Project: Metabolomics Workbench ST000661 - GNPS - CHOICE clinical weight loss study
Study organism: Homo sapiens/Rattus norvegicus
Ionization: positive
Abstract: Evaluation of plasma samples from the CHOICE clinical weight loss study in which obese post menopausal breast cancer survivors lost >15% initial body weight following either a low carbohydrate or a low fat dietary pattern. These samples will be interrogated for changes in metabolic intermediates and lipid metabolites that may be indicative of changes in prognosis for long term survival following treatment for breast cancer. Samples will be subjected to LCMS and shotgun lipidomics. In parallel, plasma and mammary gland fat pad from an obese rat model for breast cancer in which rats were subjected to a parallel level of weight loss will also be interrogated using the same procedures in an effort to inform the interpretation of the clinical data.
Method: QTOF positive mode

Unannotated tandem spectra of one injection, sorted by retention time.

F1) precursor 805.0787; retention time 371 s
m/z | relative abundance
782.570 | 64
746.475 | 5
745.595 | 2
745.518 | 6
745.481 | 66
622.492 | 3
621.487 | 100
599.507 | 11
526.327 | 4
496.341 | 13
489.246 | 4
478.327 | 2
313.272 | 6
188.157 | 2
185.174 | 2
185.071 | 3
184.968 | 2
184.856 | 5
184.073 | 46
166.064 | 7
146.982 | 4
125.000 | 12

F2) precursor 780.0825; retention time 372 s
m/z | relative abundance
760.592 | 6
760.567 | 3
759.572 | 37
758.572 | 49
721.490 | 3
575.514 | 7
575.490 | 1
502.342 | 2
502.322 | 4
496.344 | 11
478.342 | 4
478.310 | 3
313.269 | 1
185.078 | 2
184.074 | 100
166.062 | 7
125.001 | 17
60.084 | 1

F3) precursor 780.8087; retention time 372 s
m/z | relative abundance
778.085 | 8
761.579 | 5
760.579 | 6
759.569 | 7
758.575 | 4
721.481 | 100
597.487 | 86
575.509 | 26
184.074 | 11
146.982 | 13

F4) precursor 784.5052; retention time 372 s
m/z | relative abundance
782.087 | 10
186.079 | 14
185.077 | 38
184.074 | 100
125.001 | 4
86.099 | 2

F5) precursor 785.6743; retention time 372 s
m/z | relative abundance
783.088 | 5
187.081 | 4
186.078 | 28
185.077 | 40
184.074 | 100
125.000 | 3

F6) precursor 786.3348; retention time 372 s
m/z | relative abundance
784.083 | 3
783.582 | 7
782.560 | 5
599.512 | 3
478.334 | 2
187.099 | 3
187.081 | 6
186.078 | 40
185.077 | 42
184.074 | 100
124.999 | 7
87.093 | 2
86.099 | 2

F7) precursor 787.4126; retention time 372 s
m/z | relative abundance
782.576 | 19
187.079 | 28
186.105 | 14
186.077 | 47
185.077 | 39
184.072 | 100
125.002 | 17
87.105 | 3

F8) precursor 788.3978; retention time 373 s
m/z | relative abundance
783.574 | 88
782.572 | 21
759.576 | 61
758.588 | 15
758.554 | 41
605.521 | 9
603.538 | 100
185.075 | 15
184.074 | 89

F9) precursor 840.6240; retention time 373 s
m/z | relative abundance
840.624 | 14
782.569 | 100
780.543 | 1
655.566 | 2
184.073 | 18

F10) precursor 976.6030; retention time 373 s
m/z | relative abundance
976.605 | 19
782.573 | 100
184.074 | 12

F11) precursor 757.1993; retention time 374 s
m/z | relative abundance
575.523 | 36
502.321 | 4
478.335 | 16
184.075 | 100

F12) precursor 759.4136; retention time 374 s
m/z | relative abundance
757.169 | 6
185.077 | 19
184.074 | 100
125.000 | 4
86.098 | 2

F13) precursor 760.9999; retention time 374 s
m/z | relative abundance
758.167 | 4
186.078 | 11
185.077 | 29
184.074 | 100
125.000 | 4
86.098 | 2

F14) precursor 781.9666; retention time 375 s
m/z | relative abundance
780.110 | 3
780.059 | 1
779.142 | 1
779.072 | 1
763.607 | 3
759.566 | 2
722.484 | 25
721.477 | 2
598.489 | 21
597.488 | 4
576.508 | 7
526.336 | 2
502.336 | 1
496.352 | 1
478.333 | 2
184.074 | 100
146.983 | 3
125.003 | 2
86.098 | 1

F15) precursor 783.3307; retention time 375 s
m/z | relative abundance
781.087 | 4
780.095 | 2
185.076 | 10
184.074 | 100
125.001 | 5
86.098 | 2

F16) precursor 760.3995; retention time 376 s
m/z | relative abundance
186.079 | 9
185.077 | 25
184.074 | 100
125.001 | 4

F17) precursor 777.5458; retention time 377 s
m/z | relative abundance
777.550 | 100
775.056 | 4
759.580 | 1
758.564 | 1
737.455 | 4
649.428 | 4
637.426 | 1
623.510 | 1
623.494 | 1
575.505 | 6
502.332 | 14
502.251 | 1
478.330 | 10
478.254 | 1
430.082 | 1
419.272 | 1
362.177 | 1
265.268 | 1
263.235 | 1
184.073 | 3
181.024 | 1
166.062 | 1
95.086 | 1

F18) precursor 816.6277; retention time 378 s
m/z | relative abundance
816.618 | 21
808.586 | 4
758.573 | 100
184.074 | 20

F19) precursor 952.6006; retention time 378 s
m/z | relative abundance
952.603 | 25
758.572 | 100
184.073 | 12

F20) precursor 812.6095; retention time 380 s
m/z | relative abundance
812.603 | 100
810.030 | 1
753.485 | 1
627.536 | 41
579.539 | 5
374.270 | 1
341.307 | 4
187.081 | 1
186.078 | 3
185.077 | 3
184.074 | 11

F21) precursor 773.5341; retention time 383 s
m/z | relative abundance
773.532 | 100
771.107 | 2
771.062 | 1
601.524 | 1
579.581 | 1
579.535 | 4
195.003 | 11
185.077 | 1
184.072 | 6

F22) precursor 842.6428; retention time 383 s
m/z | relative abundance
785.143 | 1
784.586 | 100
783.496 | 14
659.505 | 11
657.589 | 1
637.524 | 2
184.073 | 18

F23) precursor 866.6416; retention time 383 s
m/z | relative abundance
866.640 | 17
808.588 | 100
184.074 | 16

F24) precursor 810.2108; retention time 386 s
m/z | relative abundance
810.209 | 26
807.018 | 4
616.178 | 25
185.077 | 18
184.074 | 100
125.001 | 5
86.098 | 2

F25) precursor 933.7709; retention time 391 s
m/z | relative abundance
933.770 | 49
915.783 | 5
897.763 | 24
879.755 | 100
873.558 | 2
873.537 | 4
873.458 | 18
617.544 | 3
617.514 | 10
615.484 | 3
599.509 | 12
597.497 | 15
337.276 | 8
243.212 | 2

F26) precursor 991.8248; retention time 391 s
m/z | relative abundance
991.834 | 25
808.585 | 3
797.592 | 100
796.591 | 12
184.074 | 10

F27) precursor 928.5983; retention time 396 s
m/z | relative abundance
928.601 | 30
734.571 | 100
184.073 | 12

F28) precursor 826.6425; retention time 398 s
m/z | relative abundance
819.586 | 1
808.590 | 2
768.594 | 100
760.589 | 3
184.073 | 19

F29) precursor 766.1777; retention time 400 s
m/z | relative abundance
625.546 | 9
625.519 | 29
580.542 | 100
328.328 | 2
184.075 | 31

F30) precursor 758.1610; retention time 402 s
m/z | relative abundance
364.269 | 13
281.078 | 11
184.093 | 7
184.073 | 100
133.103 | 4
125.001 | 3

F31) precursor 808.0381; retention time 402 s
m/z | relative abundance
794.649 | 4
794.605 | 11
789.637 | 2
749.526 | 4
748.565 | 2
185.079 | 2
184.073 | 100
124.999 | 4

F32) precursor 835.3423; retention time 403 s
m/z | relative abundance
832.960 | 4
831.952 | 3
524.372 | 1
185.077 | 8
184.075 | 100
125.001 | 5
86.098 | 2

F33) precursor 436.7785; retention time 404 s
m/z | relative abundance
436.781 | 13
369.209 | 1
367.198 | 100
323.223 | 16
231.073 | 1
219.075 | 2
191.042 | 5
166.066 | 2
163.016 | 7
125.001 | 3
86.097 | 1

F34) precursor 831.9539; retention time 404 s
m/z | relative abundance
811.703 | 2
811.603 | 93
810.602 | 100
648.568 | 10
185.079 | 6
184.096 | 1
184.074 | 57
125.002 | 2

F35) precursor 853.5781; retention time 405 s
m/z | relative abundance
853.574 | 100
813.479 | 1
795.609 | 10
769.488 | 3
711.433 | 6
651.525 | 1
569.292 | 3
550.328 | 10
506.366 | 17
184.073 | 5

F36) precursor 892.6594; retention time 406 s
m/z | relative abundance
834.600 | 100
832.569 | 4
831.974 | 1
608.325 | 2
588.365 | 1
184.074 | 17

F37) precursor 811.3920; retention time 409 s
m/z | relative abundance
809.029 | 4
808.033 | 2
185.076 | 10
184.074 | 100
125.000 | 5
86.098 | 2

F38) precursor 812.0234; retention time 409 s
m/z | relative abundance
809.033 | 8
525.375 | 2
524.371 | 1
185.076 | 29
184.855 | 1
184.074 | 100
166.062 | 2
125.001 | 9
86.099 | 4

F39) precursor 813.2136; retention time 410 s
m/z | relative abundance
811.604 | 4
810.027 | 3
186.078 | 10
185.077 | 28
184.074 | 100
125.000 | 6
86.098 | 2

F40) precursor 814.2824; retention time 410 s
m/z | relative abundance
811.611 | 4
811.028 | 4
187.081 | 3
186.077 | 25
185.076 | 38
184.074 | 100
125.001 | 4
